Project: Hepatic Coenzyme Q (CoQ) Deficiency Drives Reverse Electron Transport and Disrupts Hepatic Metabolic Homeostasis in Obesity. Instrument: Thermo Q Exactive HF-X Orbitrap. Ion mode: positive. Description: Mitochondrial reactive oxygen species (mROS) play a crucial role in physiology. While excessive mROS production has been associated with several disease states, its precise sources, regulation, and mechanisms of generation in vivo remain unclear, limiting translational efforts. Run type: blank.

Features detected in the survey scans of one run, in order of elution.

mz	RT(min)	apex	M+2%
421.966	5.53	1.2e4	-
432.900	5.55	1.6e4	-
226.211	5.55	1.4e4	-
158.165	5.55	1.1e4	-
190.155	5.58	3.0e4	-
200.005	5.58	2.9e4	-
145.097	5.58	2.5e4	-
257.960	5.60	2.3e4	-
204.016	5.62	3.7e4	-
160.009	5.62	1.4e4	-
182.165	5.62	1.4e4	-
239.978	5.62	1.4e4	-
251.186	5.62	1.3e4	-
329.006	5.62	1.3e4	-
415.966	5.62	1.2e4	-
183.025	5.64	3.5e4	-
210.957	5.64	1.9e4	-
144.033	5.64	1.4e4	-
72.082	5.64	1.2e4	-
266.975	5.66	3.7e4	-
456.861	5.66	1.5e4	-
550.897	5.66	1.5e4	-
332.928	5.66	1.4e4	-
481.263	5.66	1.0e4	-
195.018	5.68	3.0e4	-
203.996	5.68	2.2e4	-
526.936	5.68	1.8e4	-
241.000	5.68	1.8e4	-
157.084	5.68	1.3e4	-
101.108	5.68	1.3e4	-
187.991	5.68	1.3e4	-
282.976	5.68	1.1e4	-
94.066	5.68	9.5e3	-
241.156	5.71	1.5e4	-
282.014	5.71	1.3e4	-
144.950	5.73	2.1e4	-
155.070	5.73	1.6e4	-
118.123	5.73	1.5e4	-
118.066	5.73	1.4e4	-
143.118	5.73	1.4e4	-
261.905	5.75	1.8e4	-
221.967	5.78	1.7e4	-
136.062	5.78	1.4e4	-
245.936	5.78	1.2e4	-
540.777	5.78	9.7e3	-
228.984	5.80	1.6e4	-
178.036	5.80	1.6e4	-
161.968	5.80	1.5e4	-
182.026	5.82	3.0e4	-
314.147	5.82	2.0e4	-
125.026	5.82	1.9e4	-
301.950	5.82	1.6e4	-
363.956	5.82	1.5e4	-
394.887	5.82	1.3e4	-
206.067	5.82	1.1e4	-
161.165	5.86	3.4e4	-
221.163	5.86	1.9e4	-
379.964	5.86	1.2e4	-
200.947	5.86	1.0e4	-
156.979	5.88	3.2e4	-
223.009	5.88	2.9e4	-
217.163	5.88	2.1e4	-
196.953	5.88	1.8e4	-
496.957	5.88	1.7e4	-
236.945	5.88	1.4e4	-
318.948	5.88	1.3e4	-
104.960	5.90	3.5e4	-
508.886	5.90	1.3e4	-
164.967	5.92	4.1e4	-
185.959	5.92	3.8e4	-
426.883	5.92	3.5e4	-
302.869	5.92	2.3e4	-
218.896	5.92	2.0e4	-
112.087	5.92	1.8e4	-
202.028	5.92	1.7e4	-
316.212	5.92	1.6e4	-
202.982	5.92	1.3e4	-
414.954	5.92	1.1e4	-
339.963	5.95	3.5e4	-
145.014	5.95	2.7e4	-
219.018	5.95	2.4e4	-
322.135	5.95	1.7e4	-
187.004	5.95	1.7e4	-
160.017	5.95	1.7e4	-
115.089	5.95	1.4e4	-
345.980	5.95	1.4e4	-
144.998	5.95	1.4e4	-
490.942	5.95	1.3e4	-
288.290	5.95	1.3e4	-
181.073	5.95	1.2e4	-
256.926	5.95	1.2e4	-
189.019	5.95	1.0e4	-
301.984	5.95	1.0e4	-
130.967	5.95	1.0e4	-
122.097	5.97	2.1e4	-
317.981	5.97	1.7e4	-
142.998	5.97	1.6e4	-
252.207	5.97	1.3e4	-
160.000	5.99	1.5e4	-
438.916	5.99	1.4e4	-
235.077	5.99	1.3e4	-
158.978	5.99	1.3e4	-
240.016	5.99	1.2e4	-
264.978	5.99	1.2e4	-
202.995	6.01	2.4e4	-
237.028	6.01	1.4e4	-
343.004	6.01	1.3e4	-
466.981	6.01	1.1e4	-
154.134	6.04	3.7e4	-
171.960	6.04	2.3e4	-
170.097	6.04	1.5e4	-
238.192	6.04	1.3e4	-
139.963	6.04	1.2e4	-
247.004	6.06	3.1e4	-
194.079	6.06	1.4e4	-
154.947	6.08	2.2e4	-
257.968	6.08	1.2e4	-
199.985	6.08	1.2e4	-
162.006	6.10	3.8e4	-
321.914	6.10	1.5e4	-
275.110	6.10	1.3e4	-
302.145	6.10	1.1e4	-
363.933	6.10	1.0e4	-
484.925	6.13	2.1e4	-
159.008	6.13	1.8e4	-
157.029	6.13	1.8e4	-
239.978	6.13	1.6e4	-
281.921	6.13	1.6e4	-
359.372	6.13	1.4e4	-
76.076	6.13	1.3e4	-
75.101	6.13	1.2e4	-
297.953	6.15	2.5e4	-
368.841	6.15	2.4e4	-
200.043	6.15	1.9e4	-
182.165	6.15	1.7e4	-
221.967	6.15	1.4e4	-
206.166	6.15	1.2e4	-
176.983	6.17	3.5e4	-
260.906	6.17	1.7e4	-
189.998	6.17	1.5e4	-
100.076	6.17	1.5e4	-
195.074	6.17	1.2e4	-
450.844	6.19	3.2e4	-
414.932	6.19	1.7e4	-
166.134	6.19	1.5e4	-
351.100	6.21	1.4e4	-
496.935	6.21	1.3e4	-
139.942	6.21	1.2e4	-
363.924	6.21	1.2e4	-
262.192	6.21	1.1e4	-
236.917	6.23	4.0e4	-
140.032	6.23	2.9e4	-
90.056	6.23	2.6e4	-
240.181	6.23	2.5e4	-
120.983	6.23	2.3e4	-
139.973	6.23	1.9e4	-
256.942	6.23	1.8e4	-
263.911	6.23	1.6e4	-
187.192	6.23	1.3e4	-
136.950	6.23	1.0e4	-
398.900	6.23	9.6e3	-
217.163	6.25	1.7e4	-
508.886	6.25	1.7e4	-
160.000	6.25	1.5e4	-
223.192	6.25	1.4e4	-
236.212	6.25	1.2e4	-
239.217	6.25	1.2e4	-
284.207	6.28	1.7e4	-
219.186	6.28	1.4e4	-
95.061	6.28	1.1e4	-
140.986	6.30	1.7e4	-
303.970	6.30	1.6e4	-
122.970	6.30	1.3e4	-
474.911	6.30	1.2e4	-
196.953	6.30	1.0e4	-
234.913	6.30	1.0e4	-
175.001	6.32	3.1e4	-
322.898	6.32	1.7e4	-
550.897	6.32	1.7e4	-
303.978	6.32	1.6e4	-
386.973	6.32	1.2e4	-
322.914	6.34	1.9e4	-
116.107	6.34	1.5e4	-
396.866	6.34	1.5e4	-
388.342	6.34	1.4e4	-
223.097	6.34	1.2e4	-
267.885	6.37	4.0e4	-
189.998	6.37	1.9e4	-
257.977	6.37	1.7e4	-
280.904	6.37	9.8e3	-
114.114	6.37	9.6e3	-
144.950	6.39	2.7e4	-
259.908	6.39	1.9e4	-
125.026	6.39	1.8e4	-
221.975	6.39	1.5e4	-
438.893	6.39	1.4e4	-
538.946	6.39	1.1e4	-
222.967	6.41	1.9e4	-
278.938	6.41	1.9e4	-
229.236	6.41	1.5e4	-
